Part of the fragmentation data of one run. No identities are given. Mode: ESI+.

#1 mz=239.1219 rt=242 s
mz: 97.1033, 105.0329, 105.0688, 106.0356, 117.0691, 118.0650, 123.0429, 141.0926, 163.0741, 164.0760, 177.1008, 185.0298, 215.0196, 217.0212, 220.1272, 221.1292, 227.9213, 230.0876, 239.1237
Intensity: 65, 403, 54, 95, 45, 45, 43, 52, 999, 283, 43, 45, 52, 45, 52, 45, 43, 43, 41

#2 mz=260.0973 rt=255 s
mz: 130.0755, 137.0996, 164.0833, 191.1485, 203.2019, 205.1251, 207.1375, 229.0650, 260.0962
Intensity: 444, 444, 444, 621, 422, 466, 422, 355, 999

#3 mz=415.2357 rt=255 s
mz: 105.0696, 110.0676, 135.0795, 149.0494, 163.1043, 171.0055, 171.1020, 172.1018, 189.1123, 227.1243, 228.1284, 231.1748, 249.1906, 257.0921, 275.0923, 302.0981, 345.2233, 361.2807, 362.2487, 397.2176, 398.2220, 415.2311
Intensity: 38, 36, 36, 44, 38, 43, 131, 69, 105, 167, 49, 39, 38, 36, 39, 36, 52, 39, 36, 61, 36, 999

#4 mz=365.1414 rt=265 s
mz: 105.0676, 111.1172, 119.0870, 121.0958, 131.0843, 137.0903, 141.0574, 156.9602, 163.1474, 167.0739, 181.0546, 183.0692, 183.1015, 193.1604, 259.1652, 305.1780, 320.1389, 329.2145, 341.2396, 343.1704, 363.1974, 363.3091
Intensity: 500, 500, 999, 525, 525, 500, 774, 649, 649, 949, 599, 574, 525, 525, 525, 525, 550, 550, 724, 525, 849, 574

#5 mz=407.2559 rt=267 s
mz: 106.0726, 122.0384, 124.0762, 139.0478, 145.0378, 167.0636, 171.0990, 181.1214, 199.1300, 217.0478, 229.1439, 232.1279, 236.0886, 242.1202, 243.0833, 262.1342, 297.2076, 304.1542, 388.2479, 389.2603, 405.2214, 407.2528
Intensity: 107, 90, 76, 131, 79, 76, 90, 90, 86, 79, 127, 79, 93, 86, 83, 100, 83, 79, 103, 86, 110, 999

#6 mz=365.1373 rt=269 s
mz: 151.0976, 168.0388, 177.0850, 179.1094, 184.0737, 201.0478, 238.1150, 243.0986, 249.1621, 271.1524, 278.2303, 314.2571, 320.0781, 333.1781, 347.2262, 349.2309, 351.2237, 357.1730, 358.2371, 363.1817, 363.2297, 365.1346
Intensity: 61, 67, 116, 75, 64, 55, 70, 61, 55, 55, 55, 67, 58, 64, 41, 64, 61, 55, 64, 70, 87, 999

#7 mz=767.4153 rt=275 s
mz: 166.0911, 207.1174, 240.2322, 262.2119, 263.2201, 307.2721, 343.2913, 343.3361, 344.2986, 365.1328, 365.2761, 366.2814, 367.2805, 381.2408, 422.2492, 462.7648, 529.7369, 537.4846, 559.0798, 637.4728, 649.9725, 672.0383
Intensity: 90, 96, 544, 134, 83, 169, 210, 83, 90, 169, 999, 293, 121, 121, 83, 90, 93, 83, 100, 93, 100, 83

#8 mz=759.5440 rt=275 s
mz: 91.0502, 105.0685, 117.0699, 177.1089, 209.1194, 232.1279, 240.2301, 241.2313, 262.2137, 266.1473, 307.2696, 343.2941, 344.2941, 365.2779, 374.7281, 400.2057, 433.2609, 464.3058, 513.5402, 521.8182, 639.3466, 717.4083
Intensity: 64, 57, 62, 57, 57, 62, 999, 99, 62, 57, 84, 612, 168, 249, 64, 57, 57, 62, 62, 59, 57, 72

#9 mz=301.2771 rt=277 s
mz: 240.2310, 241.2346
Intensity: 999, 116

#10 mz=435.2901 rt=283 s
mz: 97.0975, 121.0383, 122.0384, 139.0505, 157.0697, 163.0661, 172.1044, 186.0889, 217.1650, 244.1632, 249.0932, 265.1428, 283.1837, 367.2684, 401.2938, 403.2102, 416.2569, 417.2660, 418.3242, 419.2477, 427.2358, 433.2410
Intensity: 658, 841, 526, 947, 605, 526, 605, 579, 526, 526, 684, 684, 552, 526, 526, 605, 526, 999, 526, 762, 684, 815

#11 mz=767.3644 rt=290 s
mz: 107.0836, 125.0615, 191.1019, 205.0910, 214.0822, 262.1601, 293.1737, 313.8454, 317.2068, 335.2176, 336.2209, 337.1029, 337.1990, 338.1111, 422.7440, 425.0815, 426.0836, 443.1036, 455.1313, 456.1327, 503.9396, 617.0238
Intensity: 49, 54, 54, 52, 58, 52, 52, 56, 54, 999, 213, 496, 83, 137, 61, 130, 58, 52, 530, 126, 63, 54

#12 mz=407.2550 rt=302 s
mz: 87.0440, 93.0406, 99.0449, 109.0979, 121.0377, 122.0415, 227.0883, 228.1261, 229.1873, 233.1138, 273.1374, 277.2104, 304.1725, 326.1219, 346.2938, 351.1984, 389.2444, 390.2439, 404.2135, 405.2478, 405.2651, 407.2523
Intensity: 74, 62, 74, 62, 267, 62, 81, 78, 65, 65, 71, 68, 65, 68, 68, 68, 385, 93, 99, 93, 96, 999

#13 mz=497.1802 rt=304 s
mz: 95.0496, 95.0844, 107.0867, 111.1152, 151.0784, 193.0777, 197.1015, 212.0596, 233.0833, 243.1425, 260.2068, 261.1162, 311.2621, 335.2397, 355.2825, 371.6637, 382.1001, 463.3495, 464.3878, 494.2681, 495.2917, 497.1794
Intensity: 57, 48, 60, 48, 62, 50, 55, 57, 105, 55, 50, 53, 50, 50, 55, 57, 67, 76, 62, 81, 79, 999

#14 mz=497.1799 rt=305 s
mz: 99.0449, 125.0986, 149.1346, 199.1377, 204.0930, 209.1216, 210.1168, 221.1179, 237.1042, 253.1432, 267.1542, 281.1302, 283.1740, 289.9251, 311.0237, 339.1863, 371.1273, 418.6990, 478.3123, 479.3031, 495.3085, 497.1770
Intensity: 85, 96, 103, 89, 85, 117, 75, 78, 78, 114, 78, 75, 75, 75, 89, 75, 82, 85, 75, 85, 82, 999

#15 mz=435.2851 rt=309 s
mz: 105.0675, 107.0474, 107.0836, 119.0853, 120.0846, 121.0395, 207.0830, 209.1149, 227.1268, 248.0995, 282.1407, 288.1501, 313.2114, 393.1769, 401.1886, 415.2105, 416.2041, 416.2487, 417.2683, 433.2478, 433.2918, 435.2820
Intensity: 103, 62, 67, 120, 53, 210, 53, 96, 57, 53, 96, 65, 53, 55, 60, 67, 65, 53, 117, 76, 79, 999

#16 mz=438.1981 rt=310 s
mz: 93.0499, 94.0460, 111.0814, 121.0361, 125.0946, 157.9603, 167.0377, 205.0422, 225.1474, 271.0869, 288.0823, 321.1575, 385.2730, 387.2697, 405.2492, 407.3362, 416.2199, 417.2749, 419.2836, 435.2796, 436.2843, 438.1951
Intensity: 70, 76, 67, 136, 76, 67, 67, 63, 70, 89, 67, 73, 76, 70, 70, 79, 70, 120, 89, 716, 336, 999

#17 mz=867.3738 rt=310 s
mz: 205.1276, 233.1557, 261.1402, 268.2640, 269.2624, 283.1566, 324.2101, 371.2259, 371.3292, 383.2153, 422.3141, 437.1906, 438.1966, 451.2668, 453.1650, 453.2589, 454.1664, 455.1652, 456.2884, 457.3442, 595.1591, 711.5776
Intensity: 42, 37, 36, 103, 57, 37, 36, 39, 46, 45, 36, 42, 45, 48, 999, 42, 201, 136, 51, 42, 43, 39

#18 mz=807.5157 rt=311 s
mz: 109.0644, 115.0430, 119.0834, 126.0528, 135.0864, 200.1271, 205.0737, 214.1460, 290.2432, 295.1955, 335.2995, 389.2209, 391.2919, 393.3077, 394.3114, 395.3160, 410.2831, 412.7070, 437.1931, 438.1979, 503.2475, 755.4418
Intensity: 82, 63, 79, 98, 63, 65, 60, 76, 106, 65, 147, 68, 65, 999, 319, 112, 68, 65, 340, 114, 63, 65

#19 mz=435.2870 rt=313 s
mz: 93.0462, 119.0845, 120.0894, 121.0394, 121.0889, 122.0417, 133.0974, 135.0819, 139.0528, 193.1246, 205.0313, 243.1672, 247.1424, 273.1438, 274.7101, 317.0269, 339.1935, 417.2764, 418.1294, 418.2684, 433.2545, 435.2832
Intensity: 49, 203, 88, 243, 53, 53, 64, 86, 73, 53, 49, 53, 55, 49, 66, 57, 53, 108, 51, 95, 55, 999

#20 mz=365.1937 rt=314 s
mz: 149.1296, 153.0881, 155.1026, 165.0730, 177.1249, 187.0967, 195.0662, 205.0797, 207.1805, 215.1774, 249.1123, 249.1531, 274.1140, 321.2107, 326.1863, 348.2481, 361.1902, 363.1735, 363.2118, 365.1941
Intensity: 526, 526, 526, 605, 500, 552, 500, 552, 500, 552, 657, 631, 657, 500, 500, 394, 500, 657, 999, 394

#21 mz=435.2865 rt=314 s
mz: 110.9748, 119.0879, 121.0393, 122.0385, 123.0398, 135.0727, 139.0524, 149.0592, 173.9902, 181.1242, 199.1189, 227.1241, 291.1415, 319.1402, 359.7106, 369.1877, 411.7387, 415.2438, 416.2127, 417.1664, 417.2754, 435.2826
Intensity: 44, 81, 174, 46, 64, 42, 42, 42, 44, 46, 42, 48, 44, 56, 50, 44, 50, 48, 64, 46, 158, 999

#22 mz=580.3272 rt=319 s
mz: 222.0853, 223.0374, 266.2104, 267.1601, 289.1735, 294.1852, 325.2386, 334.2024, 335.2168, 336.2174, 337.1021, 337.2337, 338.1107, 340.1053, 377.8364, 390.1982, 418.2508, 435.2120, 472.0229, 480.7886, 577.3475, 578.3268
Intensity: 94, 82, 82, 90, 94, 86, 86, 90, 258, 254, 999, 82, 295, 160, 90, 82, 90, 94, 82, 82, 90, 98

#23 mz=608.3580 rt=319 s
mz: 179.0057, 199.1720, 211.0962, 221.1264, 241.1034, 263.9979, 275.1976, 365.1323, 365.1863, 365.2158, 365.2525, 366.1396, 366.2821, 367.1349, 401.2402, 528.2048, 554.3978, 572.3386, 572.3959, 591.3356, 599.8103, 605.2644
Intensity: 94, 86, 94, 82, 109, 90, 94, 999, 160, 98, 98, 226, 86, 137, 137, 90, 98, 109, 94, 90, 86, 101

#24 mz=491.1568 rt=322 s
mz: 105.0326, 149.0585, 160.9900, 249.0387, 267.0512, 334.0951, 335.0961, 335.8441, 371.0802, 373.0812, 389.0984, 475.1049, 476.1084, 488.3209, 489.3223
Intensity: 191, 124, 31, 48, 45, 999, 83, 20, 29, 20, 48, 95, 35, 32, 24

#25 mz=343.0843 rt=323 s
mz: 84.9275, 105.0326, 106.0359, 132.9707, 149.0579, 150.9823, 151.9849, 163.0739, 182.9886, 194.9745, 201.1722, 212.9832, 214.9837, 220.9901, 238.9993, 265.0097, 281.0312, 283.0259, 285.0253, 327.2500, 341.0853, 343.0806
Intensity: 100, 999, 140, 122, 788, 115, 97, 490, 93, 140, 93, 208, 132, 129, 165, 272, 179, 150, 233, 97, 204, 584

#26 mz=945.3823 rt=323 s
mz: 105.0313, 149.0592, 160.9919, 178.9984, 197.0118, 215.0195, 223.0261, 249.0423, 267.0589, 327.0569, 337.1034, 345.0598, 353.1620, 371.0798, 371.1786, 509.2262, 631.2592, 632.2623, 633.2576, 634.2618, 649.2707, 650.2774
Intensity: 60, 232, 73, 66, 40, 44, 39, 63, 45, 36, 45, 84, 72, 67, 69, 54, 999, 362, 153, 38, 112, 50

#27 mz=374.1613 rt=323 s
mz: 97.0447, 105.0065, 105.0322, 106.0362, 133.0974, 147.1164, 149.0586, 150.0615, 161.1298, 185.1059, 255.1990, 268.2620, 269.2691, 315.1246, 340.2488, 341.2250
Intensity: 22, 31, 270, 69, 24, 24, 999, 183, 22, 22, 24, 56, 37, 51, 23, 22

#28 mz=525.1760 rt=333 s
mz: 124.0809, 146.1055, 157.0775, 171.1202, 175.1436, 199.1557, 217.1889, 223.0974, 225.1481, 231.1269, 237.1687, 249.0624, 252.1278, 253.1738, 261.2374, 275.1851, 283.1173, 303.2332, 340.1392, 488.2690, 489.3620, 525.1711
Intensity: 74, 85, 81, 89, 74, 78, 78, 89, 74, 78, 85, 81, 85, 78, 78, 74, 74, 85, 89, 81, 122, 999

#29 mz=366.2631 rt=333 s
mz: 135.1144, 154.0623, 159.1149, 173.1234, 175.1462, 221.1210, 223.1389, 243.0969, 247.1784, 267.1588, 311.2343, 348.2511, 350.9862, 366.2626
Intensity: 444, 422, 444, 422, 466, 422, 422, 289, 422, 577, 422, 977, 488, 999

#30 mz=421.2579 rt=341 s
mz: 105.0350, 115.1084, 131.0502, 146.0981, 155.0821, 163.1119, 165.0869, 173.0866, 173.1520, 211.1398, 248.1467, 285.2116, 289.1502, 313.2011, 334.1446, 337.0948, 337.1971, 339.2483, 365.1495, 419.2427, 419.2784, 421.2532
Intensity: 73, 111, 60, 70, 60, 60, 70, 70, 114, 89, 70, 63, 76, 70, 76, 63, 63, 67, 89, 82, 63, 999

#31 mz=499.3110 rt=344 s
mz: 125.0039, 128.0677, 131.0412, 153.0913, 184.0727, 191.1405, 193.1053, 196.1399, 217.1155, 296.1961, 320.6837, 329.2025, 362.1962, 462.2951, 464.3193, 471.8640, 474.7447, 481.3434, 496.3295, 497.2709, 497.3598, 499.3081
Intensity: 70, 64, 67, 73, 100, 82, 64, 64, 64, 70, 67, 76, 70, 82, 70, 91, 76, 94, 76, 76, 85, 999

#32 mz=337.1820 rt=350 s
mz: 145.1025, 183.0262, 217.8630, 226.2170, 271.1528, 309.0870, 319.0790, 320.0734, 325.1386, 335.2103, 337.1796
Intensity: 365, 317, 333, 301, 349, 270, 222, 365, 301, 317, 999

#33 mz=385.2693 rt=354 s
mz: 141.0843, 149.0975, 149.1223, 151.0929, 182.1241, 207.2120, 214.1667, 237.2143, 240.2272, 247.0831, 251.1625, 254.1552, 254.2503, 303.1290, 311.0551, 313.2224, 325.0921, 366.2557, 367.2459, 379.1598, 385.2667
Intensity: 98, 83, 71, 71, 83, 83, 75, 86, 60, 79, 75, 75, 86, 79, 75, 71, 83, 53, 71, 75, 999

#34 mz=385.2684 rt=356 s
mz: 111.0711, 117.0907, 138.0878, 139.0872, 146.0356, 171.1017, 177.1116, 182.1611, 196.0920, 197.0958, 198.0934, 211.1715, 243.1609, 271.1495, 303.2396, 307.1609, 307.2725, 342.2025, 353.2711, 369.1417, 383.2820, 385.2657
Intensity: 39, 36, 216, 59, 36, 32, 29, 32, 289, 119, 29, 29, 34, 29, 31, 32, 34, 34, 34, 36, 39, 999

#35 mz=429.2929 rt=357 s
mz: 97.0642, 105.0329, 121.0236, 138.0935, 143.0692, 151.1100, 161.0944, 182.1155, 183.1203, 196.0904, 205.1707, 231.1748, 261.1727, 323.3163, 349.1314, 350.3006, 367.1461, 385.1535, 390.1915, 405.1639, 427.3264, 429.2904
Intensity: 55, 46, 51, 42, 42, 46, 44, 42, 76, 44, 48, 42, 48, 44, 44, 46, 145, 65, 42, 42, 42, 999

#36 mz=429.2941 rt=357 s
mz: 138.0908, 141.0905, 181.0813, 182.1118, 189.0351, 196.0946, 205.0653, 207.1289, 221.2508, 233.1469, 241.1483, 278.9939, 286.1827, 295.2174, 310.2735, 323.3163, 349.1344, 349.2966, 367.1402, 369.1440, 386.1483, 429.2909
Intensity: 71, 61, 56, 102, 53, 127, 76, 53, 53, 53, 76, 58, 53, 58, 53, 58, 92, 86, 178, 56, 71, 999

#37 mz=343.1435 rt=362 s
mz: 105.0324, 106.0358, 163.0750, 164.0774
Intensity: 412, 43, 999, 144

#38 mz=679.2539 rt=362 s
mz: 160.1069, 161.0896, 163.0743, 197.0931, 201.0116, 215.0249, 244.1511, 277.2071, 335.2105, 337.1047, 338.1071, 365.1346, 366.1382, 367.1544, 390.1911, 429.1783, 444.1676, 557.0422, 609.1772, 610.4095, 669.1304, 670.9265
Intensity: 67, 70, 73, 67, 73, 67, 70, 73, 112, 437, 201, 999, 227, 144, 73, 77, 70, 73, 67, 89, 80, 83

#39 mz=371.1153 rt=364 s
mz: 105.0324, 106.0368, 115.0794, 130.9774, 145.0642, 149.0058, 163.0742, 164.0768, 179.1443, 212.9870, 236.9900, 253.0101, 254.0062, 255.0212, 259.0200, 271.0416, 297.2696, 309.0876, 310.0883, 312.0587, 313.0675, 371.1155
Intensity: 999, 271, 85, 89, 71, 71, 828, 104, 100, 74, 78, 119, 78, 78, 74, 100, 93, 82, 115, 137, 111, 520

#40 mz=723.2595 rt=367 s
mz: 122.0296, 163.0744, 210.1125, 221.1295, 244.1167, 322.8553, 335.2102, 343.7674, 365.1392, 379.1544, 380.1164, 380.1609, 381.1081, 382.1107, 383.1107, 384.1061, 492.2565, 519.7903, 544.2540, 551.7009, 696.4285, 721.4781
Intensity: 26, 27, 28, 32, 27, 38, 35, 31, 50, 53, 27, 38, 999, 318, 114, 37, 27, 27, 28, 31, 28, 49

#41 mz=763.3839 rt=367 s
mz: 146.9806, 221.0534, 321.1401, 365.1341, 366.1385, 421.2318, 422.2341, 423.2361, 437.0825
Intensity: 57, 74, 66, 175, 47, 999, 192, 44, 26

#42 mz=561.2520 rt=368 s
mz: 105.0308, 163.0727, 180.9555, 217.0859, 222.1506, 281.0423, 299.0540, 337.1072, 338.1103, 355.1185, 362.1284, 381.0927, 390.1299, 390.1742, 390.6750, 391.1792, 391.8732, 399.1109, 503.1353, 522.1508, 559.3817, 561.2465
Intensity: 75, 214, 110, 81, 75, 101, 152, 373, 140, 347, 328, 101, 81, 999, 334, 136, 78, 146, 107, 107, 126, 221

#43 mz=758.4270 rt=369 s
mz: 105.0315, 133.0880, 160.9858, 161.0943, 178.9977, 186.1187, 197.0173, 221.0528, 272.0896, 319.0581, 321.1408, 338.2526, 365.1384, 367.1425, 397.3073, 399.2505, 417.0643, 421.2299, 435.0905, 493.1652, 509.2507, 746.9791
Intensity: 45, 49, 47, 52, 45, 61, 45, 54, 45, 45, 108, 45, 115, 45, 47, 298, 56, 999, 70, 47, 54, 54

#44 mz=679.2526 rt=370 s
mz: 105.0370, 134.0924, 166.0937, 191.1036, 291.1991, 315.1463, 319.7158, 327.3074, 336.2302, 337.1029, 337.2007, 338.1040, 338.2017, 339.1091, 365.1334, 366.1370, 366.2101, 367.1397, 438.2371, 557.2060, 602.3358, 668.4305
Intensity: 41, 45, 48, 43, 37, 37, 52, 41, 37, 388, 102, 141, 37, 102, 999, 326, 43, 69, 39, 41, 43, 41

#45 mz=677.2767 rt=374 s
mz: 133.0884, 149.0594, 175.1304, 210.1965, 221.1417, 240.1818, 243.2357, 288.2655, 297.2390, 335.1220, 335.2217, 337.1017, 365.1340, 366.1388, 367.1375, 540.6339, 541.3414, 545.7448, 659.4744, 669.9230, 674.5053, 675.5048
Intensity: 61, 58, 61, 61, 67, 70, 61, 70, 75, 83, 64, 248, 999, 200, 83, 67, 67, 70, 75, 67, 173, 120

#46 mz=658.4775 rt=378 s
mz: 157.1240, 184.1714, 227.1988, 228.2027, 229.1755, 251.1597, 271.2202, 301.1458, 339.2013, 377.2232, 383.2025, 397.2450, 447.3222, 488.2383, 579.3346, 621.4131, 639.4708, 641.4481, 642.4408, 655.3743, 656.4933, 658.4780
Intensity: 111, 77, 999, 162, 63, 63, 63, 65, 94, 85, 393, 80, 65, 77, 68, 71, 117, 185, 80, 77, 242, 635

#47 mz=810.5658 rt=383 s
mz: 97.0662, 120.0894, 133.0832, 135.1096, 161.1399, 247.2006, 267.1085, 283.2625, 291.2331, 304.2065, 319.2148, 487.2322, 513.3153, 515.8274, 523.2821, 559.3013, 613.3747, 650.8958, 665.3861, 793.5421, 794.5237, 810.5569
Intensity: 85, 107, 248, 107, 92, 148, 78, 133, 137, 74, 89, 122, 78, 81, 111, 81, 96, 104, 81, 96, 104, 999

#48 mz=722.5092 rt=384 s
mz: 121.0610, 133.0842, 173.1313, 219.1225, 247.2003, 255.2322, 279.1537, 282.0946, 283.2612, 365.1342, 366.1419, 375.2563, 378.2471, 379.1538, 485.2730, 513.8206, 563.3456, 567.7358, 652.8916, 705.4783, 706.4935, 722.5048
Intensity: 57, 46, 33, 54, 67, 47, 40, 34, 44, 34, 53, 34, 34, 40, 36, 37, 37, 34, 39, 165, 53, 999

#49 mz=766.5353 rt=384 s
mz: 109.1000, 119.0837, 139.1209, 147.0756, 158.1008, 175.0966, 177.1130, 184.1012, 247.2083, 255.2184, 311.3009, 454.3022, 649.2897, 655.3883, 659.0551, 687.3980, 722.2960, 727.4025, 749.5004, 750.5116, 764.1957, 766.5319
Intensity: 81, 85, 88, 109, 74, 78, 78, 78, 95, 78, 74, 74, 113, 81, 92, 78, 74, 74, 152, 85, 88, 999

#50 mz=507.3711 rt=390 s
mz: 133.0868, 177.1101, 210.1126, 221.1365, 243.1517, 257.2498, 289.1549, 407.3378, 414.7525, 417.2321, 424.3638, 426.3658, 429.3159, 430.3169, 485.8156, 498.8530, 499.3537, 499.8601, 501.3330, 501.8300, 504.3707, 507.3660
Intensity: 133, 74, 87, 64, 64, 64, 76, 108, 148, 74, 108, 70, 789, 114, 72, 728, 292, 112, 334, 93, 68, 999

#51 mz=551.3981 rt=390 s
mz: 133.0860, 177.1097, 221.1385, 233.1804, 388.1983, 401.8105, 450.2679, 458.7748, 468.3847, 469.3843, 472.3043, 473.3450, 474.3422, 512.3273, 516.8303, 519.0021, 542.8774, 545.3705, 548.9908, 549.3317, 549.4382, 551.3949
Intensity: 407, 171, 120, 110, 115, 120, 115, 110, 311, 286, 110, 512, 186, 110, 130, 120, 271, 241, 110, 166, 125, 999

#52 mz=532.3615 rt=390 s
mz: 133.0833, 144.0746, 155.1026, 199.1161, 213.1930, 287.1735, 333.1842, 336.2413, 450.2734, 451.3637, 497.8392, 520.8718, 521.3691, 521.8673, 522.3678, 523.3514, 523.8425, 524.3466, 529.3800, 529.8847, 530.3817, 532.3630
Intensity: 150, 141, 93, 78, 78, 84, 141, 78, 108, 174, 81, 513, 450, 102, 135, 165, 177, 132, 999, 768, 258, 729

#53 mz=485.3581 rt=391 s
mz: 102.0686, 133.0847, 177.1115, 243.1455, 276.1534, 295.6930, 316.2250, 392.7433, 395.2234, 407.3340, 465.3793, 466.3764, 476.8407, 477.3428, 477.8405, 478.3456, 479.3188, 479.8214, 482.4045, 483.4061, 483.8458, 485.3531
Intensity: 52, 124, 70, 52, 53, 54, 62, 134, 120, 55, 97, 78, 890, 495, 194, 77, 481, 192, 145, 100, 89, 999

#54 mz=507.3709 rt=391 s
mz: 115.0739, 133.0871, 177.1091, 221.1386, 319.2291, 333.1859, 335.7530, 377.1969, 406.7619, 414.7571, 415.2579, 429.3135, 430.3098, 498.8521, 499.3540, 499.8542, 500.3620, 501.3321, 501.8341, 505.3065, 505.8648, 507.3676
Intensity: 84, 360, 90, 125, 84, 116, 99, 128, 139, 171, 125, 235, 102, 764, 529, 177, 163, 299, 253, 122, 186, 999

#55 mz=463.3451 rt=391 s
mz: 133.0864, 177.1098, 254.1417, 291.7253, 314.2422, 317.6999, 362.2196, 362.7314, 370.7311, 371.2315, 373.2144, 377.2034, 446.3181, 454.8279, 455.3277, 455.8288, 456.3344, 456.8224, 457.3055, 457.8042, 461.8431, 463.3416
Intensity: 185, 75, 105, 48, 49, 56, 110, 61, 152, 74, 66, 52, 67, 999, 389, 180, 82, 45, 406, 154, 78, 359

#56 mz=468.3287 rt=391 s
mz: 133.0847, 146.0914, 155.0977, 188.1013, 199.1250, 210.1136, 265.1603, 298.1683, 301.2687, 370.7343, 373.2129, 377.2126, 451.3639, 457.3069, 457.8081, 461.8343, 462.3326, 462.8385, 465.2872, 465.8206, 466.3175, 466.8210
Intensity: 149, 119, 115, 115, 175, 119, 129, 144, 119, 171, 268, 173, 188, 695, 823, 358, 285, 119, 134, 999, 573, 258

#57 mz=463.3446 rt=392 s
mz: 133.0845, 177.1129, 221.1355, 232.1272, 252.1667, 257.2473, 265.1634, 276.1519, 362.2219, 362.7186, 370.7359, 371.2325, 373.2123, 454.8282, 454.9684, 455.3286, 455.8326, 457.3043, 457.8073, 458.3117, 461.8342, 463.3404
Intensity: 214, 78, 86, 67, 57, 76, 73, 69, 112, 82, 145, 70, 124, 999, 61, 562, 137, 562, 378, 62, 58, 719

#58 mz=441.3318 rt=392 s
mz: 113.1319, 133.0851, 177.1089, 243.1516, 254.1413, 335.7545, 340.2067, 340.7068, 348.7219, 351.1953, 377.2083, 421.3458, 424.3038, 431.3161, 432.8135, 433.3149, 433.8185, 435.2918, 435.7936, 436.2932, 438.3788, 441.3258
Intensity: 77, 164, 66, 90, 83, 108, 181, 119, 79, 79, 61, 156, 138, 63, 999, 647, 210, 807, 363, 108, 90, 446

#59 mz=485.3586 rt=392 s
mz: 102.0691, 133.0819, 298.7246, 384.7470, 392.7453, 393.2473, 395.2279, 407.3245, 443.2769, 465.3773, 466.3791, 476.8432, 477.3445, 477.8402, 478.3452, 479.3192, 480.3141, 482.4044, 483.3595, 483.4128, 483.8479, 485.3537
Intensity: 261, 238, 147, 174, 137, 266, 215, 156, 179, 220, 211, 555, 270, 257, 142, 376, 170, 348, 142, 454, 197, 999

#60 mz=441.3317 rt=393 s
mz: 133.0831, 177.1080, 232.1256, 243.1514, 276.1542, 295.6905, 335.7613, 340.2043, 348.7195, 351.2001, 421.3417, 422.3499, 424.3019, 432.8142, 433.3175, 433.8177, 434.3224, 435.2924, 435.7931, 438.3774, 439.3853, 441.3292
Intensity: 117, 110, 56, 55, 56, 59, 55, 194, 142, 151, 143, 157, 143, 999, 549, 84, 67, 585, 281, 98, 56, 387

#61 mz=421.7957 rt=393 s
mz: 133.0832, 155.0970, 177.1120, 232.1264, 254.1404, 287.1746, 301.2690, 318.1921, 318.6985, 329.1857, 329.6876, 340.2087, 410.8030, 411.2994, 411.8052, 413.2798, 413.7810, 414.2846, 419.2774, 419.3149, 420.2760, 421.7899
Intensity: 237, 84, 108, 81, 115, 88, 111, 120, 122, 314, 108, 115, 242, 307, 260, 999, 359, 117, 181, 90, 109, 459

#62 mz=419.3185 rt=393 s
mz: 133.0885, 177.1115, 199.1233, 210.1154, 221.1344, 254.1434, 257.2479, 276.1517, 318.1945, 326.7069, 329.1882, 329.6860, 377.2107, 409.2945, 410.8007, 411.3010, 411.8002, 412.2906, 413.2775, 413.7788, 414.2794, 419.3184
Intensity: 219, 109, 93, 98, 109, 84, 107, 227, 174, 132, 210, 93, 112, 118, 603, 379, 138, 149, 999, 225, 132, 379

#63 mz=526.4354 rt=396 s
mz: 95.0840, 132.0812, 133.0869, 134.0880, 177.1098, 179.1286, 186.0867, 221.1360, 265.1682, 309.1846, 315.2887, 327.2002, 328.1719, 328.2027, 421.3581, 430.2545, 436.7597, 472.3051, 509.4040, 510.4077, 511.4081, 526.4286
Intensity: 57, 51, 182, 72, 148, 91, 53, 174, 76, 74, 142, 260, 59, 102, 55, 57, 66, 57, 999, 243, 97, 834

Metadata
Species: Homo sapiens
Acquired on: maXis
Preparation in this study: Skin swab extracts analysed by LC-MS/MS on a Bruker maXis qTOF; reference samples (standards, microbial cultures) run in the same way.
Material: skin swab
Study: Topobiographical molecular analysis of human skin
